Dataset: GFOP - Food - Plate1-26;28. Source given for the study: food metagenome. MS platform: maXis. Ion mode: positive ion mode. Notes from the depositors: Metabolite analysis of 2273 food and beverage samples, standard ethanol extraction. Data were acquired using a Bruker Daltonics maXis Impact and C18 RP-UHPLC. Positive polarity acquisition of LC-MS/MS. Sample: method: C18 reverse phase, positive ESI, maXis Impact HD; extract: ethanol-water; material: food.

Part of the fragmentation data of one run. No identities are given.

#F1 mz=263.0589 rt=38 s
m/z 114.0067 , 100 / 140.0037 , 73 / 154.0188 , 36 / 126.0064 , 30 / 105.0014 , 28 / 182.0321 , 26 / 208.9958 , 24 / 190.9849 , 23 / 168.0166 , 20 / 128.0221 , 19 / 177.0063 , 17 / 149.0097 , 16 / 100.0095 , 14 / 91.0048 , 13 / 158.9956 , 12 / 237.0272 , 12 / 172.9744 , 12 / 117.0017 , 12 / 130.9986 , 10 / 219.0167 , 8 / 95.9966 , 8 / 100.9905 , 8 / 123.0111 , 7 / 227.0055 , 7 / 126.9696 , 7 / 127.0131 , 6 / 118.9986 , 6 / 162.9936 , 6

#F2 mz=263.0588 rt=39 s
m/z 114.0067 , 100 / 140.0035 , 65 / 105.0016 , 31 / 208.9956 , 29 / 154.0189 , 29 / 126.0064 , 28 / 190.9851 , 25 / 182.0324 , 21 / 168.0171 , 20 / 128.0217 , 18 / 177.0065 , 17 / 158.9955 , 14 / 91.0048 , 14 / 100.0095 , 13 / 172.9751 , 11 / 237.0257 , 10 / 130.9988 , 10 / 149.0087 , 9 / 117.0014 , 9 / 163.0056 , 9 / 227.0054 , 8 / 95.9967 , 8 / 219.0166 , 7 / 144.9798 , 7 / 100.9904 , 7 / 126.9691 , 7 / 123.0123 , 6 / 195.0154 , 6

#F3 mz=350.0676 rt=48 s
m/z 157.0245 , 100 / 143.0087 , 66 / 203.0193 , 56 / 134.0036 , 36 / 240.0375 , 35 / 166.0012 , 29 / 120.0065 , 28 / 153.0107 , 27 / 189.0025 , 25 / 205.0152 , 24 / 219.0328 , 22 / 148.0203 , 21 / 191.0206 , 21 / 156.9967 , 18 / 182.0127 , 18 / 173.0095 , 17 / 158.9939 , 17 / 155.0068 , 17 / 210.0282 , 17 / 226.0211 , 15 / 196.0132 , 14 / 167.9993 , 14 / 146.0043 , 12 / 177.0040 , 11 / 111.0016 , 11 / 295.0329 , 11 / 190.0290 , 11 / 144.0061 , 10

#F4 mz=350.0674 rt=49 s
m/z 203.0195 , 100 / 157.0242 , 87 / 166.0012 , 71 / 143.0083 , 61 / 139.0014 , 57 / 156.9962 , 49 / 120.0067 , 48 / 153.0109 , 47 / 240.0382 , 42 / 180.0161 , 42 / 233.0321 , 37 / 144.0067 , 37 / 111.0032 , 37 / 251.0430 , 35 / 171.0117 , 32 / 205.0376 , 31 / 158.9941 , 27 / 217.0358 , 26 / 157.0481 , 25 / 129.0161 , 23 / 177.0053 , 23 / 158.0230 , 22 / 191.0205 , 22 / 194.0161 , 22 / 186.9913 , 21 / 167.0266 , 21 / 134.0046 , 21 / 182.0139 , 20

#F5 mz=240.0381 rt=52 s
m/z 139.0014 , 100 / 111.0057 , 71 / 129.0171 , 26 / 120.0059 , 24 / 157.0483 , 17 / 133.0483 , 12 / 157.0125 , 12 / 107.0166 , 9 / 115.0035 , 8 / 140.0037 , 8 / 101.9960 , 8 / 140.9859 , 6 / 68.9978 , 6 / 158.9958 , 6 / 185.0416 , 5 / 134.0027 , 5 / 115.0391 , 5 / 98.0115 , 5 / 205.0004 , 5 / 133.0161 , 4 / 143.0063 , 4 / 184.9760 , 4 / 144.9804 , 3 / 124.9910 , 3 / 112.9996 , 3 / 177.0029 , 3 / 89.0086 , 3 / 202.9871 , 3

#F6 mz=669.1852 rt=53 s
m/z 449.1266 , 100 / 405.1362 , 21 / 450.1299 , 18 / 451.1329 , 4 / 406.1377 , 4 / 622.0263 , 2 / 363.1242 , 2

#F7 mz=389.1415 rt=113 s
m/z 389.1419 , 100 / 327.1404 , 13 / 185.0404 , 12 / 245.0941 , 4 / 329.1148 , 3 / 328.1390 , 3 / 219.0166 , 3

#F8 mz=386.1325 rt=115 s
m/z 127.0385 , 100 / 185.0400 , 60 / 321.0818 , 32 / 145.0507 , 31 / 327.1348 , 31 / 128.0363 , 26 / 279.0779 , 26 / 85.0292 , 24 / 227.0849 , 19 / 99.0457 , 18 / 97.0275 , 17

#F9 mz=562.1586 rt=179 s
m/z 161.0587 , 100 / 193.0846 , 61 / 162.0625 , 15 / 133.0634 , 13 / 194.0882 , 11 / 105.0699 , 4 / 134.0690 , 3 / 351.0912 , 2 / 370.0773 , 2

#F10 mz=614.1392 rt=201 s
m/z 599.1395 , 100 / 497.1035 , 37 / 509.1041 , 33 / 581.1251 , 28 / 600.1368 , 20 / 479.0965 , 18 / 527.1111 , 13 / 457.1160 , 12 / 379.0817 , 12 / 563.1151 , 12 / 429.0518 , 11 / 355.0796 , 10 / 459.0555 , 9 / 495.0641 , 9 / 325.0697 , 8 / 461.0827 , 8 / 399.0367 , 7 / 439.1009 , 7 / 441.0511 , 7 / 337.0702 , 7 / 437.0869 , 6 / 498.1066 , 6 / 531.0755 , 6 / 543.0887 , 6 / 467.0916 , 6 / 377.0609 , 6 / 403.0825 , 5 / 421.0934 , 5

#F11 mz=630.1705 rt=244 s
m/z 303.0848 , 100 / 476.1125 , 29 / 331.0997 , 23 / 304.0886 , 19 / 153.0161 , 15 / 377.0514 , 11 / 395.0652 , 11 / 483.1103 , 10 / 325.0709 , 9 / 331.0647 , 8 / 177.0539 , 6 / 503.0855 , 6 / 129.0535 , 6 / 401.0782 , 6 / 359.0421 , 6 / 419.0655 , 6 / 85.0280 , 6 / 477.1165 , 6 / 521.0952 , 5 / 219.0176 , 4 / 396.0662 , 3 / 319.0741 , 3 / 484.1122 , 3 / 179.0308 , 3 / 253.0541 , 3 / 263.0544 , 3 / 504.0875 , 3 / 147.0625 , 2

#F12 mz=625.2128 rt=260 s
m/z 622.0287 , 100 / 623.0316 , 22 / 540.0057 , 12 / 477.9896 , 5 / 558.0164 , 4 / 475.9933 , 3 / 393.9688 , 3 / 455.9874 , 2

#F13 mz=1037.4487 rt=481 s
m/z 361.1405 , 100 / 362.1438 , 23 / 379.1506 , 15 / 225.0142 , 11 / 332.0255 , 6 / 224.0069 , 5 / 380.1548 , 3 / 363.1468 , 3

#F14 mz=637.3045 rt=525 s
m/z 581.2414 , 100 / 393.0856 , 41 / 582.2437 , 37 / 637.3073 , 32 / 525.1760 , 27 / 337.0228 , 26 / 526.1868 , 12 / 147.1147 , 9 / 394.0890 , 8 / 469.1268 , 5 / 583.2383 , 5

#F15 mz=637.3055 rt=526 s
m/z 581.2430 , 100 / 637.3057 , 35 / 393.0853 , 35 / 582.2459 , 33 / 525.1797 , 29 / 337.0228 , 26 / 526.1833 , 8 / 394.0902 , 6 / 469.1183 , 5 / 583.2496 , 5 / 239.0470 , 5 / 147.1156 , 4 / 295.1073 , 2 / 338.0261 , 2 / 527.1857 , 2

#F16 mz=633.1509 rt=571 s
m/z 633.1511 , 100 / 357.0680 , 19 / 355.0675 , 8 / 287.0075 , 8 / 299.0605 , 7 / 301.0587 , 7 / 223.0622 , 6 / 300.0635 , 6 / 361.0280 , 6 / 356.0663 , 6 / 285.0084 , 6 / 358.0687 , 5 / 225.0558 , 5 / 224.0638 , 4 / 286.0079 , 4 / 227.0403 , 3 / 360.0296 , 3 / 359.0230 , 3 / 375.0889 , 3 / 226.0591 , 2 / 373.0870 , 2 / 372.0992 , 2 / 169.0501 , 2 / 359.0717 , 2 / 267.9976 , 2 / 167.0537 , 2

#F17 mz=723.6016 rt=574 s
m/z 723.6019 , 100 / 595.4698 , 1

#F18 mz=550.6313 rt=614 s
m/z 550.6282 , 100 / 282.2765 , 15 / 296.2555 , 9 / 280.2634 , 5 / 299.3046 , 4

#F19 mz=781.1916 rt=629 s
m/z 781.1871 , 100 / 184.0728 , 25 / 355.0686 , 17 / 357.0688 , 16 / 300.0605 , 10 / 356.0688 , 10 / 299.0641 , 10 / 373.0986 , 7 / 359.0298 , 7 / 223.0635 , 6 / 361.0234 , 6 / 301.0557 , 5 / 362.0185 , 5 / 285.0082 , 4 / 287.0061 , 4 / 371.1052 , 4 / 358.0678 , 4 / 286.0101 , 4 / 431.0866 , 4 / 372.1053 , 3 / 149.0443 , 3 / 167.0564 , 3 / 227.0400 , 3 / 224.0587 , 3

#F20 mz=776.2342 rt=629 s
m/z 355.0676 , 100 / 299.0603 , 51 / 371.0993 , 40 / 223.0625 , 36 / 356.0683 , 36 / 359.0298 , 33 / 429.0846 , 29 / 357.0665 , 19 / 372.1010 , 17 / 285.0078 , 17 / 300.0599 , 16 / 225.0408 , 15 / 360.0312 , 14 / 281.0502 , 11 / 297.0824 , 11 / 430.0886 , 10 / 373.0934 , 9 / 167.0540 , 9 / 341.0110 , 9 / 445.1147 , 9 / 301.0592 , 9 / 431.0932 , 7 / 286.0034 , 7 / 184.0747 , 6 / 361.0257 , 6 / 239.0934 , 5 / 298.0797 , 5 / 149.0419 , 5

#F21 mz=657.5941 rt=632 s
m/z 358.3096 , 100 / 384.3279 , 51 / 359.3118 , 25 / 401.3542 , 23 / 639.5891 , 19 / 385.3303 , 18 / 375.3370 , 17 / 105.0687 , 9 / 402.3529 , 7 / 640.5867 , 5 / 376.3419 , 5 / 355.3004 , 4 / 300.2327 , 3

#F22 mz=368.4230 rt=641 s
m/z 368.4250 , 100 / 324.3275 , 8

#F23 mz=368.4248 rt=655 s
m/z 368.4249 , 100 / 324.3260 , 6

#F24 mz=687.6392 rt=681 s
m/z 687.6405 , 100 / 685.4332 , 22 / 685.6338 , 3 / 190.8994 , 3

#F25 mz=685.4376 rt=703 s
m/z 685.4351 , 100 / 683.5792 , 4

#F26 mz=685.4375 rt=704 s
m/z 685.4348 , 100

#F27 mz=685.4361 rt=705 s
m/z 685.4364 , 100

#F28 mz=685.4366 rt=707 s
m/z 685.4372 , 100

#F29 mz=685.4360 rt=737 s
m/z 685.4355 , 100 / 685.3555 , 4

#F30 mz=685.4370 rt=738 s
m/z 685.4380 , 100 / 683.4291 , 5
